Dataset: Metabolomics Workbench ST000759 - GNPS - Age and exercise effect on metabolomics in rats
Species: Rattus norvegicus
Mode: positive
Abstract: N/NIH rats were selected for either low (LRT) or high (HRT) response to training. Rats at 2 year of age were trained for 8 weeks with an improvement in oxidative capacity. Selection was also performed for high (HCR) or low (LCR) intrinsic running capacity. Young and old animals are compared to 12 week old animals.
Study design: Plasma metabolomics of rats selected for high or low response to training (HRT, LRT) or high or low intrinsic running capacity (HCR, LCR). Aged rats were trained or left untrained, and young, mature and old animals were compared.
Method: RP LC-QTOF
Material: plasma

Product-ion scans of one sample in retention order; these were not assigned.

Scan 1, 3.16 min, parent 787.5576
**over 40%** 443.2638; 787.5566
**10 to 40%** 309.2084; 727.5345
**up to 10%** 184.0727; 383.2451; 401.2547; 443.3380; 475.2823; 503.1911; 635.4877; 653.5004; 667.5137; 727.4432

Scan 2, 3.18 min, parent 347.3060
**over 40%** 329.2949; 330.0100
**10 to 40%** 57.0712; 88.1106; 98.9850; 204.0393; 253.2439; 255.2618; 330.2672
**up to 10%** 58.0762; 59.0646; 71.0889; 84.0790; 85.1010; 137.1288; 150.0988; 176.9911; 254.0034; 254.2599; 312.1805

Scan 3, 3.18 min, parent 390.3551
**over 40%** 390.3532
**10 to 40%** 313.2801; 330.2462; 355.2836
**up to 10%** 83.0873; 88.1109; 100.1132; 102.1257; 109.1039; 117.0567; 137.0230; 316.2251; 324.2248; 373.1463; 373.3168

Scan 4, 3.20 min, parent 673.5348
**over 40%** 329.2414; 673.5286
**10 to 40%** 367.2821
**up to 10%** 329.1512; 382.2392; 389.2719; 574.4046; 613.4844; 613.5056

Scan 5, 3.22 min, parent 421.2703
**over 40%** 169.0255; 421.2707
**10 to 40%** 88.1138; 113.0009; 257.0007
**up to 10%** 59.0645; 89.1131; 177.0867; 196.9115; 198.9568; 203.0408; 239.2068; 240.9848; 253.2537; 256.9551; 256.9673; 279.1495; 283.1478; 298.0143; 300.9478; 300.9990; 309.2068; 313.9976; 326.0354; 326.0559; 338.1289; 338.1834; 338.2249; 338.9678; 339.0963; 361.0411; 361.0573; 361.3323; 383.2500; 404.1499; 404.1663

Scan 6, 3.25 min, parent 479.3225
**over 40%** 88.1131; 479.3256
**10 to 40%** 89.1165; 461.3857
**up to 10%** 59.0628; 140.0723; 309.2130; 413.2632; 415.3716; 419.0524; 443.3691

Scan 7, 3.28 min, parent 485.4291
**over 40%** 100.1130; 485.4305
**up to 10%** 55.0588; 59.0630; 83.0871; 88.1149; 102.1318; 226.1833; 244.1966; 298.2955; 329.1767; 358.3090; 365.0090; 365.1065; 365.2077; 380.3146; 425.0667; 425.1626; 425.2411; 425.2639; 425.3576; 427.3262; 440.2901; 444.2720; 467.2107; 467.2473; 468.3264; 468.3554; 470.3369

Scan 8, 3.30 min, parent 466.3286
**over 40%** 466.3262
**10 to 40%** 209.0311; 223.0611; 225.0627; 418.2639; 431.0941; 449.0956; 449.3379; 449.3769
**up to 10%** 74.0980; 75.1043; 76.0799; 85.0478; 88.1163; 132.1390; 169.0210; 172.1360; 207.0332; 215.1132; 236.1473; 239.1510; 250.1768; 296.1872; 343.0146; 343.0256; 364.2126; 379.2394; 406.0886; 406.2216; 406.3219; 418.2458; 419.2299; 431.0663; 433.2934; 448.3498; 449.2146

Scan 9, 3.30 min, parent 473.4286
**over 40%** 88.1134; 413.2643; 473.4299
**up to 10%** 301.1448; 309.2024; 353.1509; 353.2350; 413.1929; 414.2682; 415.2628; 471.8081

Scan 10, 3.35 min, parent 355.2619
**over 40%** 355.2572
**10 to 40%** 88.1130; 234.9023; 295.1984; 338.3411
**up to 10%** 59.0626; 81.0757; 91.0515; 100.1134; 102.0948; 102.1258; 155.0741; 166.0738; 190.9134; 197.1312; 211.1153; 226.1629; 232.9540; 243.0518; 254.1458; 266.9936; 267.0086; 277.2012; 279.0796; 294.8694; 294.9197; 294.9428; 295.0209; 295.1179; 297.1339; 297.1411; 310.3101; 324.3216; 324.3308; 337.2498; 338.3491

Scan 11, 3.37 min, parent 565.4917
**over 40%** 478.3870; 565.4905
**10 to 40%** 460.3770
**up to 10%** 88.1138; 100.1150; 109.1028; 140.0685; 164.0690; 175.1433; 264.1576; 319.3027; 336.3232; 434.4168; 442.3547; 442.3718; 449.3400; 485.2336; 505.1993; 505.2405; 505.2770; 505.3452; 521.2471; 563.7018

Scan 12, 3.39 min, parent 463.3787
**over 40%** 445.3632; 463.3798
**10 to 40%** 177.0914; 385.3425; 399.3546
**up to 10%** 73.0781; 137.0615; 139.0752; 167.0747; 179.0710; 197.0856; 205.1184; 341.0223; 376.2372; 403.3438; 409.3314; 417.3761; 427.3120; 427.3485; 427.3636

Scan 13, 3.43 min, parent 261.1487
**over 40%** 98.9755; 141.0381; 201.0624
**10 to 40%** 99.9800; 140.0029; 140.9606; 141.0033; 159.0344; 160.0322; 182.9993; 201.0247; 201.0985; 208.1672; 220.0930
**up to 10%** 54.9906; 54.9952; 88.1111; 96.9595; 99.0133; 116.9147; 121.1042; 138.9687; 142.0849; 156.9759; 158.0529; 167.0714; 183.1091; 200.0314; 219.1199; 220.0590; 244.1117

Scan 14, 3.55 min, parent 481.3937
**over 40%** 88.1132; 481.3992
**10 to 40%** 89.1165; 413.2621; 464.4040
**up to 10%** 59.0612; 90.1211; 102.1303; 133.0832; 169.0227; 257.0045; 281.0568; 282.0535; 297.0833; 300.9901; 311.1811; 327.2870; 360.9954; 361.0584; 394.1946; 394.2155; 394.2404; 415.2678; 421.0002; 421.1199; 421.2253; 421.2702; 421.3227; 437.2509; 446.3491; 463.3303; 463.3921; 464.1366; 464.2035; 464.2424; 472.8248

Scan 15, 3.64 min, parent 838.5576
**over 40%** 838.5522
**10 to 40%** 184.0728; 820.5433
**up to 10%** 655.4904; 779.4769; 835.8688

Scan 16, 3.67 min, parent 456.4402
**over 40%** 100.1134; 456.4408
**10 to 40%** 396.2875; 415.2687
**up to 10%** 55.0560; 83.0861; 88.1131; 102.1295; 131.0757; 132.1379; 154.0306; 184.0756; 284.1587; 357.3416; 369.2088; 369.2345; 369.2603; 395.2723; 398.2890; 414.2673; 421.3349; 439.2061; 439.3008

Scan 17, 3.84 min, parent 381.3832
**over 40%** 381.3828
**10 to 40%** 102.1304; 196.1258; 214.9917; 320.9699
**up to 10%** 55.0571; 84.0858; 88.1073; 103.1314; 129.0546; 134.0889; 172.9423; 195.1256; 216.9826; 226.1548; 251.1547; 260.9368; 260.9539; 280.1681; 298.1339; 298.2021; 339.1614; 364.3369

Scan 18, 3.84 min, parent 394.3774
**over 40%** 59.0630; 149.0233; 150.0277; 151.0276; 394.3769
**10 to 40%** 88.1144; 152.0309; 169.0393; 195.1210; 281.1685; 311.1640; 377.3267
**up to 10%** 58.8883; 71.0883; 84.0802; 113.1342; 114.1370; 121.0277; 123.0336; 127.0942; 133.0845; 155.1113; 167.0312; 168.0363; 170.0460; 177.1123; 229.9252; 247.0037; 263.1588; 282.1644; 282.1774; 336.2021; 349.3311

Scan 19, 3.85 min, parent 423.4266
**over 40%** 88.1128
**10 to 40%** 215.0021; 324.3269; 423.4262
**up to 10%** 81.0746; 84.0808; 88.0752; 89.1141; 100.1159; 149.0252; 154.9734; 165.0915; 214.9840; 262.1512; 280.1385; 301.0006; 322.1949; 363.1081; 363.3260; 405.3441; 405.3697; 406.1373

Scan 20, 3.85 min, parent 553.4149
**over 40%** 553.4131
**10 to 40%** 59.0650; 518.4507; 535.4737
**up to 10%** 88.1143; 415.2415; 473.3427; 493.2490; 493.2622; 493.3531; 518.4850; 536.4508

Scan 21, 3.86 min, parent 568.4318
**over 40%** 568.4244
**10 to 40%** 88.1154; 414.2870; 533.4484
**up to 10%** 104.1071; 178.1243; 508.2231; 508.2485

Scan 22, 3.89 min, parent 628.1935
**over 40%** 355.0685; 371.0996; 628.1899
**10 to 40%** 223.0621; 266.9979; 281.0501; 341.0167; 429.0871; 445.1172
**up to 10%** 73.0482; 147.0645; 149.0439; 207.0317; 241.0728; 297.0810; 389.1092; 577.1226; 593.1533; 611.1627

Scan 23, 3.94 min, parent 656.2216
**over 40%** 656.2199
**up to 10%** 123.1139; 266.1169; 266.1435; 266.1636; 266.1800; 281.0129; 309.2798; 355.0752; 371.0793; 371.0995; 391.2707; 413.2501; 413.2688; 439.3640; 445.0984; 445.1124; 594.1544; 596.2567; 596.3947; 620.3288; 621.4201; 638.0140; 638.1619; 639.2891; 639.4319

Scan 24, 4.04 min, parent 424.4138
**over 40%** 239.1484; 407.3346
**10 to 40%** 89.0606; 100.1131; 133.0858; 424.4114
**up to 10%** 59.0631; 83.0873; 84.0824; 88.1135; 89.1131; 102.1307; 149.0236; 151.0967; 177.1113; 195.1222; 236.1379; 254.1497; 259.9711; 295.1111; 323.2443; 325.2849; 325.3290; 337.1951; 337.2201; 341.1572; 341.2307; 364.1375; 364.1959; 364.2591; 364.2816; 365.1809; 366.2076; 406.3406; 407.2306; 407.2798

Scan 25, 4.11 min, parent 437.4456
**over 40%** 149.0229; 392.2868
**10 to 40%** 88.1131; 150.0260; 167.0332; 391.2841; 437.4447
**up to 10%** 57.0724; 71.0875; 113.1325; 114.1365; 121.0287; 168.0366; 256.9665; 261.1505; 262.1517; 279.1586; 280.1628; 317.0402; 336.1901; 338.3407; 350.2173; 350.3421; 420.3261

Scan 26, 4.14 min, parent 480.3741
**over 40%** 88.1134
**10 to 40%** 89.1161; 420.3527; 462.3684
**up to 10%** 57.0758; 85.1036; 88.0772; 89.0618; 90.1200; 125.0614; 151.0699; 151.0793; 153.0549; 154.0560; 165.0894; 166.0947; 177.0913; 178.0970; 179.1042; 205.1190; 220.1413; 247.1618; 251.1660; 266.1862; 276.2011; 280.1969; 294.2147; 308.2259; 322.2410; 336.2561; 392.3238; 393.2101; 419.3530; 445.3427; 445.3627; 463.3751

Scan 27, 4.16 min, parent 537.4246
**over 40%** 537.4221
**10 to 40%** 59.0631
**up to 10%** 88.1152; 146.1553; 147.0533; 147.1606; 282.0567; 375.2850; 414.2742; 416.0446; 433.2664; 435.3033; 438.3579; 450.2640; 477.1978; 477.2535; 479.3974; 504.1076

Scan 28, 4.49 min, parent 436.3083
**over 40%** 149.0226; 376.2869; 391.2821
**10 to 40%** 167.0327; 279.1553
**up to 10%** 57.0728; 71.0873; 98.9755; 113.1322; 125.0594; 153.0535; 261.1490; 282.1750; 310.2080; 324.2191; 338.2437; 352.2574; 366.2661; 374.2714; 390.0406; 394.2954; 418.3315; 419.3094

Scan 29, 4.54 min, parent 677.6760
**over 40%** 338.3407; 339.3460; 340.3484; 677.6799
**up to 10%** 95.0890; 135.1164; 150.1360; 163.1462; 170.1494; 207.2104; 241.2350; 263.2723; 286.3109; 303.3058; 304.3097; 321.3079; 321.3177; 322.3174; 323.3293; 339.2864; 340.3134; 413.2581; 555.8036; 579.5391; 616.1739; 617.1815; 617.8918; 618.1736

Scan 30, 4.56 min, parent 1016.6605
**over 40%** 1016.6622
**10 to 40%** 309.2792; 1010.9883; 1011.3230
**up to 10%** 89.0592; 133.0885; 177.1132; 265.1639; 283.1746; 307.2609; 308.2651; 310.2767; 331.1772; 371.2203; 375.1848; 388.2717; 391.2857; 415.2543; 433.4006; 476.3082; 564.3647; 564.4419; 573.4133; 596.3457; 608.3706; 626.4573; 637.4219; 767.4420; 785.5889; 861.5229; 875.6116; 981.6153; 1005.3022; 1005.6422; 1010.6547

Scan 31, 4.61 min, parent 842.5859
**over 40%** 842.5849
**10 to 40%** 184.0726; 824.5742
**up to 10%** 742.4926

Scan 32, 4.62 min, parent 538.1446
**over 40%** 223.0627; 281.0498; 521.1162; 538.1409
**10 to 40%** 207.0308; 297.0802; 299.0614; 400.9818; 503.1050
**up to 10%** 73.0487; 147.0652; 191.0011; 221.0819; 225.0450; 248.9884; 265.0154; 266.9971; 326.9639; 341.0102; 341.0299; 413.2769; 415.0333; 477.9303; 489.0530; 505.0854

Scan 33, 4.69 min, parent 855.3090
**over 40%** 309.2785; 855.3079
**10 to 40%** 133.0857; 310.2825; 413.2650; 851.0504; 851.3026
**up to 10%** 89.0615; 177.1112; 184.0721; 221.1388; 243.1188; 265.2513; 309.1859; 327.2010; 371.2228; 375.2075; 388.2543; 415.2565; 459.2796; 465.3145; 520.3251; 608.3760; 639.3437; 679.4866; 784.5822; 793.1243; 795.3723; 837.5585; 837.5906; 846.5488; 846.7971; 847.0507; 849.8932; 850.8056; 851.0883

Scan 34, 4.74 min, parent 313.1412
**over 40%** 91.0555; 149.0231
**10 to 40%** 205.0821; 313.1437
**up to 10%** 65.0378; 88.1188; 102.1315; 121.0297; 212.1415; 221.1654; 239.0717; 239.1358; 295.2260

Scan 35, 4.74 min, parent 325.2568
**over 40%** 88.1135
**10 to 40%** 127.0879; 196.1440; 208.1723; 223.1096; 238.1538; 283.1643; 308.2560; 325.2569
**up to 10%** 59.0650; 84.0517; 84.0795; 111.1180; 137.0707; 157.1446; 163.0430; 180.1751; 189.1581; 221.0010; 224.1078; 225.1792; 240.1234; 240.1649; 241.1327; 242.1839; 264.9843; 283.1881

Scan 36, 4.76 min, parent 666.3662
**over 40%** 621.3088; 666.3651
**10 to 40%** 509.1764
**up to 10%** 88.1129; 223.0489; 271.2054; 279.1115; 335.1758; 433.1616; 565.2402; 565.2556; 565.2797; 606.3127; 631.4969; 643.2999

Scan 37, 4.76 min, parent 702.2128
**over 40%** 355.0693; 371.1004; 429.0875; 702.2083
**10 to 40%** 223.0617; 281.0498; 341.0161; 445.1183; 667.1733
**up to 10%** 73.0488; 147.0650; 149.0452; 167.0517; 184.0735; 207.0316; 221.0842; 266.9974; 297.0821; 315.0910; 324.9938; 326.9777; 389.1118; 415.0383; 463.1280; 503.1053; 519.1299; 519.1483; 651.1373; 685.1811

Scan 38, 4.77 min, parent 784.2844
**over 40%** 784.2926
**10 to 40%** 100.1134; 184.0710; 611.0366
**up to 10%** 83.0846; 135.0584; 195.1192; 265.2520; 283.2579; 309.2740; 362.2805; 365.1344; 397.3684; 397.3818; 398.2369; 460.9351; 460.9620; 599.0105; 672.9969; 673.0598; 677.0673; 689.0774; 722.1345; 724.0929; 724.1498; 766.5284; 766.5497; 766.5829; 767.4565; 767.5641; 779.7419

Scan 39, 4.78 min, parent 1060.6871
**over 40%** 1060.6879
**10 to 40%** 309.2769; 1055.0151; 1055.3439
**up to 10%** 133.0850; 137.0600; 155.0742; 177.1095; 310.2861; 331.1834; 353.3078; 371.2311; 375.2061; 415.2486; 432.2801; 441.3503; 476.3016; 503.3073; 507.2827; 520.3350; 608.4744; 639.3600; 653.4936; 784.5853; 870.5684; 965.5441; 965.5792; 998.7195; 1000.5559; 1042.6187; 1049.3214; 1049.3435; 1049.6993; 1055.3920; 1057.3063; 1057.6550

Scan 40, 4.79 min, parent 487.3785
**over 40%** 487.3745
**10 to 40%** 165.0884; 427.3518; 445.3692
**up to 10%** 55.0592; 59.0610; 81.0737; 85.1022; 88.1134; 89.1195; 97.0740; 97.0787; 151.0752; 174.1063; 175.0742; 177.0904; 189.0889; 191.1042; 202.0925; 203.1032; 205.1233; 205.1366; 217.1247; 219.1347; 231.1375; 245.1524; 259.1649; 271.1809; 323.0185; 339.0467; 342.9733; 345.2655; 399.3594; 427.0120; 427.0397; 427.3884
